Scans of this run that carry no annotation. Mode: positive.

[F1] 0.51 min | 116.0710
115.034|4
115.074|6
116.071|100
116.105|5

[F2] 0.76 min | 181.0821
84.958|25
90.947|6
97.969|60
111.043|9
111.968|9
113.961|7
117.956|12
118.974|10
123.044|9
123.082|9
124.048|24
135.947|5
136.074|26
140.953|7
141.959|85
144.994|11
147.046|8
148.973|17
152.070|10
153.914|8
157.971|10
159.971|100
160.173|4
160.815|3
162.091|10
163.030|10
163.938|7
165.054|32
175.982|6
176.981|9
177.978|26

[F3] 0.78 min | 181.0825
84.957|9
85.027|10
89.941|10
97.968|35
106.990|18
113.967|35
117.934|12
118.941|8
119.047|21
123.043|6
136.075|31
137.987|6
138.948|7
139.952|6
140.950|4
141.960|100
143.934|9
146.939|7
157.974|33
159.969|87
162.113|7
163.026|9
165.001|8
165.057|10
170.981|10
177.977|6
181.083|67

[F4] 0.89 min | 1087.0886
83.023|2
117.021|3
120.081|7
166.085|21
168.066|2
175.987|2
229.921|3
232.919|3
246.918|3
248.908|3
249.925|2
268.955|3
300.684|3
321.920|5
339.943|4
382.913|3
440.986|2
454.929|2
508.706|2
528.835|2
566.959|3
619.959|2
666.812|3
675.982|5
677.970|6
678.961|6
789.980|7
790.023|5
790.984|3
839.844|2
915.585|2
922.013|100
923.013|18
924.016|5
943.974|3
1041.950|2

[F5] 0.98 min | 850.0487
127.042|3
162.963|6
192.952|3
207.920|3
210.923|3
216.945|5
233.906|3
245.933|11
246.923|3
249.062|3
297.929|3
299.931|5
312.947|4
317.943|3
319.920|7
327.086|3
360.941|4
398.093|4
404.961|3
501.073|3
501.970|4
515.977|3
516.500|5
520.381|4
524.956|3
543.965|8
563.966|4
633.047|3
675.974|8
696.808|3
716.918|3
724.802|3
807.998|100
808.921|4
809.011|32
850.053|29

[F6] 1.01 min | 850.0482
129.054|3
146.966|2
175.989|3
183.954|2
225.926|2
227.080|2
227.929|3
228.911|3
236.962|2
245.939|2
299.928|5
306.219|2
319.980|2
383.906|3
406.943|3
411.946|2
440.020|3
473.940|3
543.959|3
655.964|3
675.976|9
695.980|3
783.477|2
807.790|2
807.920|5
808.003|100
809.013|18
850.042|15

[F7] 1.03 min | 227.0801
83.052|4
84.959|7
96.004|5
97.101|5
113.963|13
120.082|50
121.079|4
125.985|5
128.951|9
129.982|5
131.978|6
141.961|7
142.086|5
143.996|5
144.962|10
146.976|5
149.061|5
157.987|6
159.967|12
161.026|5
161.857|5
161.970|12
163.026|7
166.086|100
167.091|5
168.076|6
180.953|4
180.982|6
184.102|5
184.965|5
186.954|8
191.099|6
198.956|7
205.995|5
210.055|13
227.078|44

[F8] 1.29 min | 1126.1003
132.077|3
143.077|4
146.058|7
156.116|2
170.062|6
188.070|100
189.075|12
203.051|8
204.054|4
205.048|3
205.099|68
206.104|15
209.077|2
210.970|3
216.948|3
228.893|3
229.918|3
249.041|3
316.975|3
411.760|3
478.979|3
538.303|3
565.947|3
571.108|3
677.987|5
768.583|3
785.658|3
922.005|29
923.018|12
943.995|16
944.985|5
948.571|3
966.781|3
1039.947|3
1065.938|3
1079.013|5

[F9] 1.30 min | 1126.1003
143.072|3
144.079|8
145.085|3
146.062|16
159.093|10
163.002|3
167.945|5
188.071|92
189.074|7
190.076|9
193.045|3
203.052|5
205.098|100
206.069|7
206.103|12
208.104|3
210.968|3
384.749|3
426.340|3
536.939|5
544.352|3
565.958|5
627.956|3
677.988|3
747.016|3
769.845|3
790.010|7
801.918|3
899.421|3
921.335|4
922.009|41
923.011|18
931.234|4
943.997|8
945.002|3
959.679|4

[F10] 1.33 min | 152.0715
76.876|5
92.052|9
93.021|10
110.910|10
110.975|10
118.966|5
133.933|8
135.010|10
136.995|10
146.993|8
152.070|100

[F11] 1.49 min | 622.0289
206.967|5
210.924|3
212.913|2
227.920|2
229.921|5
243.943|2
245.934|5
246.921|4
247.934|4
247.962|2
248.915|2
252.930|2
254.926|2
269.934|3
285.959|2
287.946|3
309.968|3
311.942|2
331.946|2
352.941|2
371.967|4
372.949|2
393.968|3
395.971|2
413.982|3
415.967|4
442.998|2
455.985|6
457.992|3
475.989|3
477.988|5
508.797|2
520.009|2
540.010|13
602.018|2
622.029|100

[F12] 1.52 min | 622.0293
135.018|2
170.969|2
191.963|2
207.985|2
212.917|2
225.930|3
227.917|2
228.913|1
245.937|3
246.918|4
247.931|2
248.912|2
248.981|1
254.922|2
267.947|2
269.939|3
287.946|4
290.928|3
292.944|2
307.948|1
309.941|2
311.956|1
331.950|2
332.937|2
353.949|2
386.676|1
393.972|1
411.984|3
413.970|2
415.969|4
455.990|2
477.993|2
538.014|1
540.011|11
558.016|3
622.028|100

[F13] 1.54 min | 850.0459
165.945|4
181.082|4
212.914|4
226.911|4
228.910|8
232.936|7
233.916|4
243.945|4
250.915|6
268.972|5
288.927|4
299.930|10
339.951|4
364.021|4
411.938|6
451.968|5
466.066|4
523.957|4
543.953|5
549.014|4
552.019|3
563.968|7
575.142|4
583.969|7
597.903|3
604.443|4
624.767|4
629.849|4
644.005|3
655.986|4
675.986|9
688.826|4
750.492|4
807.997|100
809.005|22
850.052|10

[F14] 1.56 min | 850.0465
83.021|3
84.045|3
129.943|3
173.969|3
174.001|4
183.953|3
187.081|5
227.927|5
228.911|6
232.822|3
238.953|3
245.940|5
248.916|10
325.050|3
339.940|4
359.944|5
431.954|3
432.082|3
438.323|4
441.990|3
448.854|3
476.274|4
521.861|3
535.500|3
563.972|5
564.963|3
583.971|3
614.931|4
675.974|7
678.898|3
712.951|3
795.218|3
807.921|7
808.000|100
809.005|24
850.046|19

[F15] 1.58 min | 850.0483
165.942|3
175.989|3
189.913|3
201.975|3
218.942|5
228.914|5
229.915|3
242.994|3
245.938|7
246.915|3
256.963|3
299.913|3
319.933|4
340.905|3
341.007|3
358.943|3
362.765|3
387.932|4
407.717|3
430.939|3
440.986|3
446.937|3
476.084|3
523.962|3
583.958|3
633.612|3
675.990|6
680.284|3
693.994|4
753.032|3
765.891|3
782.113|3
808.000|100
809.012|35
810.016|4
850.048|19

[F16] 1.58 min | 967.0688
155.980|3
166.026|4
167.936|4
173.064|3
199.994|3
216.943|3
248.926|4
250.904|3
258.005|4
259.937|4
291.942|3
299.930|4
321.933|13
342.913|3
360.971|3
497.976|3
500.925|5
602.588|3
628.879|3
635.984|5
647.152|4
656.714|5
658.946|3
677.978|4
680.954|3
732.282|3
736.353|3
789.995|8
821.178|3
921.894|4
922.012|100
923.015|14
924.006|10
925.088|3
925.990|3
963.414|3

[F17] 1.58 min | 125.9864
79.054|7
84.960|100
85.958|9
88.931|9
102.968|5
106.941|12
108.947|8

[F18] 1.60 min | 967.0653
164.955|4
175.036|4
175.987|4
196.041|4
235.969|4
241.951|4
247.935|3
250.910|4
263.861|4
270.922|4
303.940|5
309.900|3
319.074|6
321.931|6
328.977|4
340.739|4
349.945|4
390.976|3
395.484|4
431.954|5
453.949|6
454.940|5
472.072|4
493.846|4
523.947|4
545.948|4
617.909|3
643.035|4
677.979|7
692.879|3
728.688|7
747.641|4
780.328|4
789.982|11
922.011|100
923.008|21

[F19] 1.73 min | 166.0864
83.058|11
84.961|47
98.010|16
103.056|7
106.007|12
107.051|15
118.067|12
120.080|100
124.014|11
130.956|14
142.959|10
142.984|12
144.009|13
146.929|12
147.981|10
149.062|25

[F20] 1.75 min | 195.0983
84.963|15
112.074|18
113.063|13
113.967|12
120.046|11
127.002|13
133.086|17
134.931|17
135.046|100
137.019|17
137.096|9
141.025|10
142.981|13
146.968|10
149.943|19
152.935|16
154.923|10
161.134|19
170.975|19
175.881|15
181.026|17
193.127|16
195.098|86

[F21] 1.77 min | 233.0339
78.997|17
84.959|62
85.029|100
85.103|21
87.093|21
102.971|16
113.134|26
128.001|19
130.914|19
141.961|17
143.992|15
144.958|18
150.939|16
151.938|17
151.969|25
158.029|14
163.979|19
165.010|15
170.022|16
173.080|23
174.089|15
177.047|18
178.961|27
179.020|20
181.035|14
183.016|19
188.028|15
190.962|18
192.055|19
205.042|21
211.016|14
214.986|16
215.085|18
223.047|41
231.084|16
233.037|49

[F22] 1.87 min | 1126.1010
120.020|2
144.080|7
146.057|10
147.064|5
159.089|3
170.020|2
170.058|2
176.796|2
188.071|100
189.075|7
203.054|10
205.053|2
205.097|96
206.104|8
245.935|3
247.932|3
312.973|2
328.757|2
340.936|3
415.846|2
592.004|2
677.973|6
702.403|2
789.977|6
802.406|2
922.015|59
923.007|4
1071.765|2
1087.760|2

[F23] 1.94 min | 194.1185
84.959|11
89.062|16
105.029|5
109.059|9
109.958|9
119.080|11
121.029|17
131.963|6
135.042|44
135.104|12
142.029|13
148.934|16
164.988|9
171.003|12
172.985|9
177.043|14
184.023|10
189.039|6
194.120|100

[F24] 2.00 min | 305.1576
84.040|8
85.069|8
87.098|7
130.065|7
132.104|11
144.082|9
149.015|9
161.050|13
177.007|10
185.043|6
188.035|4
191.067|10
195.021|9
201.996|8
205.094|6
209.077|12
215.027|6
219.132|8
226.924|8
227.890|6
231.022|8
238.002|10
239.027|5
240.138|10
259.118|7
263.884|4
277.037|20
279.971|5
291.183|8
303.164|11
303.228|6
305.158|100

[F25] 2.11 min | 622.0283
125.991|2
144.082|2
146.060|7
167.938|2
175.026|2
186.961|2
188.071|18
189.072|4
205.100|15
206.101|3
212.915|4
221.032|2
225.918|2
227.081|5
228.916|2
243.940|6
247.936|6
248.920|3
254.032|2
269.933|2
289.943|5
308.939|3
311.945|4
333.955|2
373.964|3
391.056|2
393.970|3
396.384|2
396.975|2
413.951|3
415.966|3
451.211|2
455.988|5
477.997|3
540.011|7
622.031|100

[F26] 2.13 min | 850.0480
164.920|4
232.919|3
233.970|4
234.966|5
243.933|3
246.923|6
257.968|4
290.919|4
308.984|5
317.958|3
324.926|4
337.943|4
340.923|4
343.949|5
357.950|4
362.883|4
462.981|4
469.973|4
523.988|4
543.962|12
563.958|4
582.660|4
584.063|4
630.114|4
675.923|5
675.975|9
676.108|4
678.954|4
706.919|4
742.076|4
789.302|6
807.999|100
809.031|7
810.009|6
847.613|5
850.059|17

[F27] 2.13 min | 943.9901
117.986|7
128.917|6
132.079|12
191.010|6
245.931|6
249.065|14
264.977|9
315.223|9
337.901|9
365.431|7
372.942|11
383.163|13
403.029|6
430.960|7
434.652|7
464.991|8
465.133|7
472.048|7
476.032|6
504.948|7
548.379|8
562.077|10
609.352|8
612.435|7
620.509|11
657.977|8
660.492|12
687.428|7
710.721|13
718.028|10
724.047|14
754.909|12
761.150|7
839.203|9
853.091|8
943.994|100

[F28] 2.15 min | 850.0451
155.982|9
186.036|5
216.957|7
227.058|6
227.921|6
237.977|6
243.938|12
245.936|6
247.159|6
267.847|5
316.925|5
317.940|7
351.297|5
356.966|5
359.945|7
412.689|5
414.782|5
451.941|6
504.939|5
537.423|5
538.969|7
633.849|7
654.968|5
668.965|5
671.009|5
675.965|14
694.009|5
695.760|7
695.975|5
738.885|5
789.970|5
807.999|100
809.002|15
809.989|6
827.003|5
850.054|11

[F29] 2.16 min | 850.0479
96.044|4
175.989|4
188.916|3
218.957|3
226.931|5
237.978|4
243.938|3
245.936|8
247.009|4
250.906|4
299.924|9
317.932|3
319.933|6
373.984|3
394.039|3
436.947|5
438.467|4
451.957|4
454.049|4
460.980|4
520.554|4
521.496|4
571.051|3
581.970|4
583.935|3
603.829|4
618.042|3
634.459|5
655.980|3
656.137|4
675.977|17
807.562|6
808.001|100
809.014|26
810.011|8
850.051|8

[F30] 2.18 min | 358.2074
85.066|10
87.042|10
89.061|47
98.978|7
103.038|40
106.048|10
111.068|6
119.068|8
133.087|22
163.092|8
172.004|8
177.080|8
177.117|10
181.071|23
195.122|8
199.028|11
208.890|11
210.087|8
219.000|7
221.138|19
229.047|11
245.110|7
250.159|7
253.124|11
259.112|7
279.152|7
284.095|7
295.179|8
299.088|11
313.190|11
330.862|7
341.182|100
342.177|20
343.072|7
343.196|13
358.210|12

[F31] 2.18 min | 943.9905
272.054|13
322.773|10
327.013|8
376.968|10
416.014|8
426.345|20
449.053|16
459.395|10
462.541|12
490.234|17
512.960|11
516.050|9
519.009|16
534.975|12
536.863|12
540.505|19
544.628|10
545.206|19
556.923|8
571.028|17
573.090|13
592.008|11
596.069|10
604.069|8
613.976|12
633.078|17
688.896|11
717.528|8
768.136|12
770.824|12
795.938|10
826.769|13
872.502|13
874.032|8
894.037|9
943.993|100

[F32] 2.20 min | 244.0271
81.933|20
85.027|64
102.089|17
106.944|26
113.966|31
114.067|24
115.050|19
117.065|27
117.942|22
118.066|74
128.972|19
128.992|19
131.969|19
139.010|36
141.960|24
143.072|63
144.076|25
145.092|16
146.061|100
148.968|24
157.017|19
159.968|29
162.893|17
167.048|29
182.086|26
183.098|19
187.993|18
188.074|98
199.111|25
202.105|34
203.957|19
208.063|44
211.102|19
215.144|26
220.029|25
239.044|19

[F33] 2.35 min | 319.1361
97.102|3
103.094|2
105.033|5
123.862|2
131.127|3
139.076|4
166.945|3
174.087|4
178.004|5
182.958|3
198.071|4
204.942|3
208.005|2
225.053|3
228.102|4
233.043|3
234.099|3
244.137|3
245.036|6
247.152|4
253.067|4
257.251|3
261.103|4
261.131|14
266.977|2
269.084|2
272.096|3
273.119|4
277.995|2
279.990|5
282.111|4
286.156|3
292.938|2
301.063|3
317.224|9
319.138|100

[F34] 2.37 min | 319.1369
105.032|7
132.970|3
144.982|3
152.001|3
153.974|2
157.086|2
157.973|3
159.971|2
175.082|3
177.047|3
187.075|2
189.049|2
210.047|2
211.085|2
213.018|3
218.126|2
226.923|2
228.978|2
229.974|2
230.113|3
233.027|4
233.071|4
234.998|7
237.117|2
243.032|4
247.088|3
250.974|2
254.033|3
261.127|13
272.044|2
274.860|2
275.262|3
277.065|3
303.145|2
317.205|2
319.137|100

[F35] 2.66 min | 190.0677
77.921|7
100.994|7
116.024|6
117.037|5
126.028|9
126.999|5
135.944|6
139.053|28
141.084|5
143.001|6
144.958|7
147.012|5
148.010|11
148.058|10
149.951|4
161.066|43
163.025|7
168.992|4
173.025|6
176.007|4
177.131|2
178.093|3
181.951|5
190.067|100

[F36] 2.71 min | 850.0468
148.967|4
152.071|5
169.968|4
173.997|4
177.983|5
186.077|5
212.917|9
216.991|5
225.938|5
228.908|4
243.939|5
245.940|7
274.087|6
319.077|4
370.981|6
432.931|6
459.979|4
477.058|4
502.247|7
509.509|4
512.848|4
515.960|4
544.932|4
629.252|4
635.976|5
644.474|4
663.947|4
676.005|6
683.943|4
693.984|4
778.866|5
807.818|4
808.000|100
808.095|5
809.005|25
850.050|17

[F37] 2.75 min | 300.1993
83.059|7
99.043|7
102.091|8
115.038|6
123.118|24
141.053|5
143.094|38
145.050|7
159.064|10
187.111|9
193.138|95
194.146|12
197.063|6
197.921|4
202.078|6
202.106|38
203.108|10
205.096|5
216.125|44
227.146|21
228.915|6
230.139|7
230.168|6
241.085|6
245.151|8
248.084|8
250.156|30
257.028|4
260.079|7
268.907|6
272.170|9
278.967|5
282.120|6
290.952|5
298.124|6
300.198|100

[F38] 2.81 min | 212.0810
93.026|4
114.092|3
121.029|4
124.989|3
125.990|2
126.044|3
127.082|2
137.035|2
139.052|12
144.000|3
145.010|2
146.039|3
146.960|3
148.058|8
152.058|4
154.060|4
158.069|3
159.967|3
161.065|34
163.030|5
168.056|3
168.947|3
170.944|4
171.072|3
174.075|3
175.027|3
177.046|3
178.044|4
183.081|16
189.053|5
190.070|13
201.018|3
201.047|4
203.057|3
207.048|5
212.081|100

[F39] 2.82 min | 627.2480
393.208|18
451.117|3
451.217|100
452.219|25
453.209|4
627.248|75

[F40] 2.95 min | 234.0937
87.044|3
103.024|3
110.072|4
115.006|3
126.042|3
129.033|4
135.049|5
139.053|14
145.015|14
146.040|3
148.056|5
156.957|3
158.048|5
159.051|4
161.066|20
163.033|4
174.075|13
177.005|4
177.059|5
181.057|3
183.076|25
184.082|4
185.034|3
187.020|3
188.126|2
189.042|3
190.071|4
197.061|3
203.027|5
203.072|2
205.093|28
207.060|4
212.087|3
215.934|3
227.116|3
234.094|100

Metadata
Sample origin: Homo sapiens
MS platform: maXis 4G
Preparation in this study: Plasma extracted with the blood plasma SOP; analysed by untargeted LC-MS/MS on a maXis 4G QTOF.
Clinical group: healthy
Material: blood plasma
Study: Nobel twin study blood plasma
Tags: blood, serum, twins, NAFLD, Cirrhosis
